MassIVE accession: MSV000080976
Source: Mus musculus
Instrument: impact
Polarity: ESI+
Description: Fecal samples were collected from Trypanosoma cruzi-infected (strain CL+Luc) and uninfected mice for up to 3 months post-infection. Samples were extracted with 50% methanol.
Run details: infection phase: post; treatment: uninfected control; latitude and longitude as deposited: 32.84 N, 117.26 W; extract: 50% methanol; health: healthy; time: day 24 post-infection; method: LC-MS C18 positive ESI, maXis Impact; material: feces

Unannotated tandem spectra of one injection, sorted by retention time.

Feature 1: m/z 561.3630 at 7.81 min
117.0975	45
131.0744	87
230.1209	17
327.1776	22
331.2102	15
525.3524	381
525.8540	242
526.3541	59
526.8531	19
558.0219	37
558.3564	81
558.6923	25
559.3713	29
561.3626	999

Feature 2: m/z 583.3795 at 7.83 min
99.0853	10
115.0804	9
117.0596	11
117.0956	13
131.0760	13
145.0913	13
149.1048	7
175.1377	28
233.1783	13
313.1987	15
331.1744	14
339.2918	16
371.2433	9
389.2213	28
447.2573	8
505.3046	13
528.3516	7
547.8613	16
554.3735	43
554.8735	27
555.3824	8
558.6924	10
563.3389	18
580.3454	9
583.3773	999

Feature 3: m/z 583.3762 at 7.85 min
87.0497	7
117.0613	13
117.0966	42
145.0908	17
175.0989	10
175.1347	14
233.1798	10
313.1678	12
313.2005	12
331.1745	14
331.2122	9
339.2951	22
389.2212	19
389.2528	18
390.2249	9
429.2782	7
447.2586	21
505.3004	19
506.3022	9
528.0197	12
545.3754	6
547.3715	6
547.8651	7
554.3766	69
554.8726	23
555.3802	21
563.3407	15
583.3770	999

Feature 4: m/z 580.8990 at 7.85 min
99.0874	197
115.0823	223
117.0595	192
117.0953	449
121.1098	125
145.0907	310
175.1371	473
233.1795	186
313.2058	122
331.1758	240
339.2939	258
371.2521	128
389.2219	348
447.2580	290
505.2937	375
505.3362	170
547.3660	165
554.3779	999
554.8763	557
555.3836	273
563.3451	249
577.3815	208

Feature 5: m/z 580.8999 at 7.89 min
117.0611	292
117.0954	899
131.0765	318
145.0886	330
175.1372	372
233.1775	254
291.2226	248
313.1584	271
313.2094	231
331.1771	324
331.2089	195
339.2935	328
389.2126	381
447.2639	351
505.3021	390
554.3719	999
554.8307	165
554.8755	626
555.3719	267
561.3307	184
563.3411	190
577.3909	176

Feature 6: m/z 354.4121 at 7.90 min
121.0343	37
123.0485	29
136.0455	24
150.0583	38
154.0555	24
167.0363	31
178.0548	25
186.2229	39
197.0477	47
214.2578	112
354.4132	999

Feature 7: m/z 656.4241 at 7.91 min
99.0882	11
103.0813	12
115.0813	10
117.0967	22
131.0756	32
175.1386	33
186.1294	10
197.1183	11
233.1753	23
303.1423	11
313.1946	14
331.2131	10
389.2535	16
477.2662	14
593.3503	11
596.4026	17
620.4128	29
620.9151	32
621.4058	29
628.4323	12
654.4052	11
656.4232	999

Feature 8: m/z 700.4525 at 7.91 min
81.0358	11
115.0807	14
117.0957	31
131.0733	12
133.0903	12
157.1065	12
157.1288	14
175.1380	42
186.1311	12
215.1458	12
233.1774	13
255.1564	10
313.2013	16
331.2144	9
333.1579	14
389.2528	17
391.1927	17
447.2993	14
449.2415	13
507.2802	11
563.3692	14
565.3132	16
623.3582	11
664.4247	10
671.4453	15
671.9441	23
681.4071	13
700.4510	999

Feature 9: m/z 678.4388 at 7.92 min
81.0370	10
87.0493	9
99.0863	11
108.0915	12
115.0811	23
117.0952	54
131.0747	13
157.1087	16
157.1248	16
175.1367	43
186.1249	11
215.1490	13
233.1779	22
255.1624	11
313.2046	18
347.1736	13
389.2526	14
405.2086	17
463.2512	11
521.2958	10
579.3369	26
637.3805	16
642.4277	22
642.9281	14
649.4232	11
649.9264	9
676.4218	9
678.4379	999

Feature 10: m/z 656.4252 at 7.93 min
81.0372	9
87.0496	12
99.0844	11
103.0448	22
108.0905	9
115.0801	11
117.0972	38
131.0751	16
147.0699	10
157.1068	19
175.1378	24
186.1260	13
233.1788	22
255.1587	9
313.2000	8
331.2110	8
361.1833	21
419.2292	23
447.2919	9
477.2686	17
535.3078	16
593.3512	17
620.4116	29
620.9124	10
627.4257	23
627.9249	11
651.3916	15
656.4254	999

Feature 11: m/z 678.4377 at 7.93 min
87.0499	10
99.0848	11
103.0445	19
117.0965	68
118.0993	12
131.0751	22
157.1086	9
157.1273	21
163.0988	10
175.1387	23
233.1789	25
244.1707	11
347.1706	10
371.2448	15
389.2496	20
405.2141	15
429.2789	10
445.2852	12
463.2620	15
487.3273	13
521.2883	22
579.3295	16
580.3535	10
637.3847	27
638.3801	9
642.4208	14
649.4321	11
678.4370	999

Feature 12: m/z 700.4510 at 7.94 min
87.0512	13
89.0648	13
99.0850	13
103.0449	25
117.0954	39
131.0758	14
133.0920	16
157.1075	20
157.1298	13
158.0787	15
175.1372	61
176.1395	9
186.1292	26
233.1772	34
313.2060	12
331.2180	13
333.1535	13
371.2454	16
391.1988	18
447.2939	18
449.2398	9
507.2799	17
565.3181	11
623.3635	18
671.4471	20
671.9321	23
681.3993	20
700.4508	999

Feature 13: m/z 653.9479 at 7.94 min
99.0857	185
103.0442	401
108.0922	153
117.0967	999
131.0743	262
147.0712	167
157.1272	207
175.1401	621
176.1405	197
186.1283	265
233.1779	337
291.2170	228
303.1437	162
313.2000	275
361.1863	174
371.2468	228
389.2531	341
419.2282	389
447.2940	381
477.2643	470
535.3082	436
593.3591	211
620.4104	185
627.4204	624
627.9220	372
628.4263	173
651.3970	477
652.3995	194

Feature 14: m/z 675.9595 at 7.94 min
87.0489	240
99.0854	265
103.0432	486
117.0965	999
133.0932	207
157.1277	362
165.0844	215
175.1364	772
233.1794	354
255.1592	163
289.1328	190
347.1707	290
389.2559	411
405.2113	249
429.2859	190
447.2914	251
448.2959	158
463.2540	342
521.2949	289
579.3304	470
637.3750	337
642.4311	168
649.4315	284
649.9319	168
650.4330	155
671.9593	171
672.4539	922
672.9449	464

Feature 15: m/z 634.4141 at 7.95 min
81.0386	12
87.0487	11
99.0868	21
103.0447	17
115.0797	15
117.0961	42
131.0751	20
157.1275	18
161.0835	9
175.1374	37
233.1796	19
313.2028	15
317.1579	12
331.2101	13
375.1981	16
389.2521	15
433.2458	14
447.2995	12
491.2838	19
549.3274	15
598.4048	19
605.4149	27
605.9170	17
606.4069	9
607.3604	10
631.3915	9
631.4555	12
634.4120	999

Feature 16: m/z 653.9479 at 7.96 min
99.0866	142
103.0452	420
108.0896	163
115.0819	220
117.0963	999
157.1247	170
175.1366	770
186.1268	310
233.1782	409
313.2027	322
361.1844	246
362.1925	152
389.2548	235
419.2310	409
447.2927	286
477.2724	462
535.3043	317
545.3685	193
593.3550	270
594.3621	180
620.4112	139
627.4222	423
627.9274	316
628.4255	183
650.4396	460
650.9384	156
651.3958	343
652.3935	207

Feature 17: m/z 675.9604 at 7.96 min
99.0874	236
103.0430	232
117.0959	585
118.1006	143
131.0768	141
133.0888	180
157.1104	309
157.1277	270
175.1378	526
186.1268	314
233.1786	260
313.1951	163
347.1689	294
371.2309	120
405.2155	192
447.2911	307
463.2559	226
521.2911	166
579.3329	215
637.3709	199
649.4432	284
649.9439	167
671.9460	212
672.3844	151
672.4521	999
672.9517	591
673.3815	138
673.4457	138

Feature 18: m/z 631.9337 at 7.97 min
87.0494	459
99.0850	265
103.0455	705
108.0914	484
117.0955	999
131.0754	399
157.1258	368
161.0851	292
175.1364	867
233.1777	638
313.2001	433
317.1609	272
331.2080	321
375.2029	531
389.2561	564
433.2560	426
434.2514	326
447.2927	265
491.2829	480
492.2916	265
549.3250	417
598.4114	303
605.4128	653
605.9116	518
607.3633	384
608.3667	290
628.4125	288
630.3753	272

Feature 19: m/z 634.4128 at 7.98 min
87.0493	11
99.0864	11
103.0442	9
117.0949	38
157.1273	14
175.1385	24
186.1294	10
233.1795	8
273.1717	7
313.2026	12
317.1588	13
331.2170	10
357.2038	9
375.2027	23
389.2491	18
433.2429	24
447.2918	7
491.2865	16
549.3306	14
598.9052	9
605.4133	18
605.9066	14
606.4029	8
607.3726	19
631.4002	7
631.4490	7
632.4529	7
634.4114	999

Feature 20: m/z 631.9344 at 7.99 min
87.0475	251
103.0439	679
117.0955	999
131.0757	318
157.1100	183
157.1263	207
161.0867	173
175.1363	709
186.1290	185
233.1737	264
255.1613	206
313.2042	211
317.1700	230
331.2140	244
371.2475	187
375.2002	332
389.2520	285
433.2422	757
434.2480	180
447.2935	233
491.2896	370
598.4059	185
598.9039	178
605.4079	849
605.9127	213
607.3700	461
608.3731	175
628.4136	173

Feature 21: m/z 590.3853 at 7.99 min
103.0808	18
117.0963	53
131.0752	58
175.1368	28
313.2033	21
331.2104	15
411.3646	19
447.2959	18
461.2738	21
505.3391	20
533.0230	17
554.3734	332
554.8744	223
555.3764	85
555.8788	48
563.3798	15
587.4124	14
590.3852	999

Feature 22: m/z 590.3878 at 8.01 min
117.0963	60
131.0751	111
175.1352	29
233.1762	19
255.1640	21
313.1997	24
331.2122	21
343.1663	30
403.2294	15
411.3660	32
447.3005	27
461.2858	17
505.3386	15
519.3212	14
533.3582	28
554.3753	292
554.8082	26
554.8766	222
555.3781	56
587.3886	17
587.5531	30
590.3826	999

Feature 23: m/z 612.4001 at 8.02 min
108.0914	12
115.0804	12
117.0617	17
117.0965	46
131.0740	26
157.1205	16
175.1384	34
233.1787	19
273.1770	10
279.2374	19
313.1974	10
331.1776	15
389.2156	10
447.2498	14
505.2956	18
563.3408	17
576.3956	21
583.3875	24
583.9044	45
612.3983	999

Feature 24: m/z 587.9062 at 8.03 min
99.0860	102
103.0797	109
117.0953	226
131.0758	453
145.0889	99
175.1376	101
189.1167	111
193.1172	78
255.1589	73
371.2468	105
389.2476	119
403.2327	93
411.3585	75
461.2781	91
554.3230	102
554.3754	999
554.8717	573
555.3804	275
563.0237	124
586.3726	91

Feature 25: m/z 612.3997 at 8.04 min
99.0869	15
115.0826	8
117.0606	19
117.0942	36
131.0759	11
157.1111	14
175.1390	19
184.0790	11
186.1077	9
233.1729	12
261.2278	9
279.2358	15
313.2011	12
331.1737	11
389.2153	16
389.2524	9
447.2597	24
505.3047	12
505.3307	11
563.3399	17
576.3870	15
583.3965	45
583.9026	34
584.4099	10
592.0486	9
609.3411	9
610.0295	8
612.3972	999

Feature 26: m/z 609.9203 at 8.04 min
99.0836	228
117.0601	572
117.0967	846
157.1082	303
175.1026	231
175.1382	999
186.1286	219
233.1782	534
255.1587	243
279.2417	286
291.2162	245
313.2003	286
371.2179	332
389.2164	436
389.2496	445
447.2246	219
447.2568	497
447.2944	421
505.2991	600
506.3055	263
547.6976	450
563.3414	335
576.3870	260
583.3916	788
583.8945	659
606.4060	427
606.7245	280
608.3792	225

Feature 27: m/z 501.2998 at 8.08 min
499.3423	999
501.3012	171

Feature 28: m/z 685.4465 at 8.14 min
81.0385	11
99.0863	11
103.0460	22
115.0794	10
117.0965	32
157.1092	17
157.1274	18
172.0946	9
175.1371	34
186.1295	22
205.1099	11
215.1503	9
233.1784	20
255.1602	11
313.2018	19
331.2102	12
361.1867	24
389.2542	19
419.2278	28
447.2856	12
477.2681	23
505.3340	17
535.3118	26
563.3746	9
593.3553	19
651.3961	24
656.4413	19
685.4453	999

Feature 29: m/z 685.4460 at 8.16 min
81.0354	8
99.0853	16
101.1022	9
103.0450	21
117.0959	48
147.0716	10
157.1083	23
172.0962	9
175.1367	35
186.1283	29
205.1106	8
233.1777	23
313.1998	16
331.2128	12
361.1837	17
389.2560	18
419.2287	29
447.2982	12
477.2686	17
535.3134	24
536.3157	10
593.3529	16
651.3931	34
652.3982	12
656.4392	18
656.9531	18
657.4437	12
685.4451	999

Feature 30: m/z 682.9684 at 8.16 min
87.0499	296
99.0838	318
103.0466	244
115.0797	413
117.0958	999
157.1072	213
157.1277	333
175.1375	602
186.1333	203
205.1128	260
233.1791	479
263.1502	167
291.2184	144
313.2048	310
361.1846	474
389.2536	335
419.2278	335
447.2975	296
477.2706	381
505.3326	154
535.3103	395
593.3539	386
651.3928	309
652.3981	180
656.4390	216
679.4573	487
679.9557	213
681.4366	154

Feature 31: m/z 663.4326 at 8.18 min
99.0860	11
103.0435	20
117.0960	41
157.1088	12
157.1280	15
175.1369	31
186.1268	14
233.1771	16
255.1585	10
313.1996	13
317.1613	17
331.2092	13
371.2443	14
375.2020	20
376.2050	10
389.2522	32
433.2431	24
447.2986	15
491.2859	27
549.3275	21
550.3300	12
607.3682	26
608.3713	12
634.4301	20
634.9350	13
660.4454	11
661.4640	22
663.4321	999

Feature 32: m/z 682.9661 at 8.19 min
87.0532	147
99.0868	154
103.0442	286
115.0795	203
117.0959	784
118.1007	136
147.0686	152
157.1123	224
157.1268	311
175.1376	421
186.1283	303
233.1804	503
313.2020	203
331.2123	156
361.1873	220
389.2484	263
419.2278	490
447.3025	222
448.2988	184
477.2673	386
505.3401	279
535.3113	442
593.3523	212
651.3934	170
656.4373	154
656.9445	243
679.4603	999
679.9625	292

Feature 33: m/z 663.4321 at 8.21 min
103.0457	19
117.0960	63
157.1089	14
157.1285	13
159.1395	8
175.1372	36
186.1301	12
215.1500	9
233.1775	11
255.1599	16
313.2036	17
317.1623	10
331.2072	11
375.2034	21
389.2498	21
433.2455	26
434.2437	11
447.2944	14
491.2805	27
492.2854	10
549.3271	25
550.3323	8
563.3830	8
607.3694	18
634.4349	28
660.4463	8
661.4682	19
663.4316	999

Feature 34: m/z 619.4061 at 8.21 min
95.0915	32
117.0968	55
131.0754	70
157.1092	24
175.1366	46
235.2092	27
253.2197	39
279.2368	71
297.2511	33
307.2260	40
337.2364	320
338.2422	50
389.2531	38
403.2358	49
447.2912	53
505.3500	32
519.3110	22
558.0251	24
563.3735	26
583.3347	30
583.3973	370
583.8925	153
584.4039	90
617.3919	32
619.4051	999

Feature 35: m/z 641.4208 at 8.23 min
87.0488	10
99.0854	12
117.0616	25
117.0947	29
157.1062	10
175.1375	49
177.1132	12
233.1783	18
291.2188	16
313.1978	16
331.1821	14
389.2143	25
389.2543	14
447.2621	11
447.2974	18
448.2635	14
505.2994	35
506.3337	12
542.2573	11
563.3408	24
581.3910	16
581.7133	10
605.4119	10
612.4224	38
612.9217	30
621.3873	16
622.3892	16
641.4190	999

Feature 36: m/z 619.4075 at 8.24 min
87.0514	50
115.0787	36
117.0962	101
131.0751	123
157.1051	39
175.1377	74
233.1771	62
279.2340	69
307.2239	40
337.2378	318
338.2406	41
540.0068	47
583.3950	458
583.8975	252
584.3968	120
596.7114	36
597.0576	37
616.0419	37
617.3984	41
617.4504	48
619.4048	999

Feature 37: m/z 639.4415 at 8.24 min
81.0370	161
99.0871	195
115.0799	199
117.0589	414
117.0967	760
157.1111	229
157.1289	347
175.1024	146
175.1374	565
233.1792	284
291.1889	161
313.1993	157
331.2093	300
371.2439	233
389.2154	235
389.2539	367
447.2612	363
447.2999	448
505.3176	282
563.3425	309
581.7147	168
582.0483	242
603.4075	179
612.4138	999
612.9103	549
621.3911	423
637.3903	145
637.6805	206

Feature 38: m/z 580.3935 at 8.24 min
87.0487	257
89.0662	324
99.0865	402
117.0963	807
131.0733	419
133.0894	300
145.0883	283
157.1326	439
175.1387	932
177.1175	280
233.1787	395
331.2127	378
345.1934	287
371.2463	348
389.2527	999
390.2587	412
426.2520	300
447.2947	753
455.2769	317
461.2794	375
481.2672	263
505.3343	422
519.3112	327
539.3057	496
540.3251	283
577.3904	375

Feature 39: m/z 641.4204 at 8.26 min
87.0509	8
115.0815	11
117.0597	27
117.0966	30
157.1082	16
157.1267	11
175.1003	8
175.1377	44
233.1778	30
291.2209	10
313.2024	16
331.1766	17
331.2143	17
389.2174	32
389.2537	17
390.2191	12
447.2635	23
505.2984	26
563.3447	16
564.3460	8
581.3843	15
603.4108	13
612.4156	47
612.9159	32
613.4184	10
621.3815	25
622.3865	13
641.4195	999

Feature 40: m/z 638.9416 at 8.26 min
87.0514	360
99.0865	277
115.0801	455
117.0590	372
117.0955	947
157.1274	329
175.1380	668
186.1304	412
215.1652	199
233.1784	376
291.2178	203
313.2046	343
331.1747	575
331.2100	362
389.2159	987
389.2503	486
447.2618	848
505.2949	447
505.3344	230
563.3486	664
581.2446	267
603.4077	254
612.4200	959
612.9185	999
621.3804	507
635.4369	248
635.7386	310
636.0762	267

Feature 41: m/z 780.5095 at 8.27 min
87.0490	21
99.0850	17
108.0924	18
115.0803	15
117.0961	125
133.0911	15
157.1107	31
157.1264	52
175.1380	82
176.1404	34
180.0962	15
186.1306	27
215.1484	25
233.1772	30
313.2027	27
389.2546	30
435.2230	28
447.2933	26
505.3346	21
551.3033	25
563.3693	22
609.3450	16
667.3867	17
725.4249	28
726.4294	16
751.5071	15
778.8640	20
780.5053	999

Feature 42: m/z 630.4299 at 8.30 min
99.0845	394
117.0599	715
117.0956	999
135.0736	220
157.1257	661
175.1074	186
175.1379	683
177.1165	460
197.1159	186
233.1750	279
291.2266	193
331.1753	272
389.2178	634
447.2647	531
505.3020	646
506.2999	188
506.3456	257
545.3661	242
554.8817	264
563.3400	604
621.4087	326
627.3953	365
627.4499	237
628.3824	264

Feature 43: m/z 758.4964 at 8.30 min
99.0852	31
103.0436	20
115.0812	12
117.0961	79
131.0754	15
133.0929	14
157.1083	25
157.1262	24
158.0778	19
175.1364	54
186.1287	34
215.1514	16
233.1769	29
313.2011	24
333.1607	20
389.2520	41
391.1977	21
447.2954	38
449.2425	20
505.3344	25
507.2765	25
565.3218	20
623.3655	26
624.3594	12
681.3972	26
739.4423	26
740.4493	12
758.4933	999

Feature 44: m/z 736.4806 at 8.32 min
87.0489	18
99.0850	12
103.0437	28
108.0922	17
115.0816	13
117.0960	75
131.0751	16
157.1083	41
157.1248	32
175.1375	54
176.1411	12
186.1277	44
215.1501	12
233.1785	31
313.2018	19
331.2097	14
347.1724	13
389.2565	26
405.2106	19
447.2950	32
463.2509	28
505.3359	27
521.2943	20
579.3356	29
637.3753	37
695.4202	30
696.4117	12
736.4795	999

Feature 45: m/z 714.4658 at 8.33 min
87.0500	13
101.1012	11
103.0444	11
108.0910	10
117.0962	55
118.1001	11
157.1104	20
157.1277	17
175.1369	44
186.1297	23
215.1494	15
233.1795	16
313.2041	11
331.2141	12
361.1846	12
389.2519	22
419.2231	21
429.2850	11
447.2968	20
477.2704	29
505.3326	18
535.3120	18
593.3523	17
651.3931	21
685.4587	16
709.4360	34
710.4376	18
714.4666	999

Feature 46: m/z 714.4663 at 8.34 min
99.0850	13
103.0457	13
117.0956	51
147.0694	8
157.1101	14
157.1255	11
172.0969	10
175.1372	41
186.1288	22
233.1783	24
255.1585	8
313.2017	15
331.2099	9
361.1846	20
389.2518	17
419.2296	22
447.2918	21
477.2717	16
487.3293	9
505.3370	14
535.3107	25
593.3547	25
651.3965	24
652.3959	10
685.9669	9
709.4368	30
710.4310	12
714.4662	999

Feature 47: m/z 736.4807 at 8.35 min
87.0503	15
99.0849	23
103.0450	19
115.0815	13
117.0957	64
157.1066	29
157.1285	19
165.0874	14
175.1371	75
186.1289	36
215.1490	19
233.1783	38
313.2024	22
331.2087	14
347.1678	17
371.2431	19
389.2524	34
405.2151	17
447.2974	56
448.2966	22
463.2551	25
505.3394	29
521.2905	18
579.3339	39
621.4203	16
637.3811	24
695.4230	35
736.4798	999

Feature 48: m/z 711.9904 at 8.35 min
87.0497	133
99.0875	232
103.0449	279
108.0901	168
115.0806	217
117.0963	999
147.0704	217
157.1090	286
175.1378	732
186.1284	209
205.1120	162
233.1763	317
313.2006	205
331.2102	199
343.1740	122
361.1846	324
389.2530	336
419.2281	350
447.2905	333
477.2691	397
505.3357	186
535.3085	278
593.3525	335
651.3984	251
685.4653	148
708.4824	245
708.7889	133
709.4394	490

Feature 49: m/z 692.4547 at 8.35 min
103.0455	25
117.0959	56
157.1060	11
157.1288	16
161.0872	15
175.1396	37
179.1031	15
186.1298	18
233.1788	30
313.2019	14
317.1626	9
357.2842	10
371.2437	11
375.2050	18
389.2537	32
433.2443	15
447.2999	13
448.2957	11
491.2881	10
492.2876	9
505.3383	18
549.3210	23
607.3618	19
656.4459	12
665.4128	29
666.4153	10
689.4390	10
692.4530	999

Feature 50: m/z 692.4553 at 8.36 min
87.0502	14
99.0851	13
103.0444	27
115.0812	21
117.0966	66
157.1086	20
157.1255	14
161.0849	10
175.1374	40
186.1301	15
233.1809	16
255.1593	9
313.1967	12
375.2000	21
389.2548	22
433.2430	27
447.2982	19
491.2841	22
505.3350	12
549.3282	21
550.3282	9
607.3652	20
663.4540	19
663.9536	10
665.4100	28
666.4108	10
689.4405	11
692.4528	999

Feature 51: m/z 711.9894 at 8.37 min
99.0858	417
103.0440	201
117.0955	999
157.1077	364
157.1260	342
175.1382	661
186.1289	448
205.1076	260
233.1786	442
313.2024	248
331.2148	201
389.2524	305
419.2274	475
420.2319	212
447.2953	418
477.2695	413
535.3145	393
593.3560	344
594.3507	202
651.3884	572
652.3964	308
685.4663	363
708.4755	761
708.7933	535
709.1281	522
709.4495	699
709.7908	209
710.4418	263
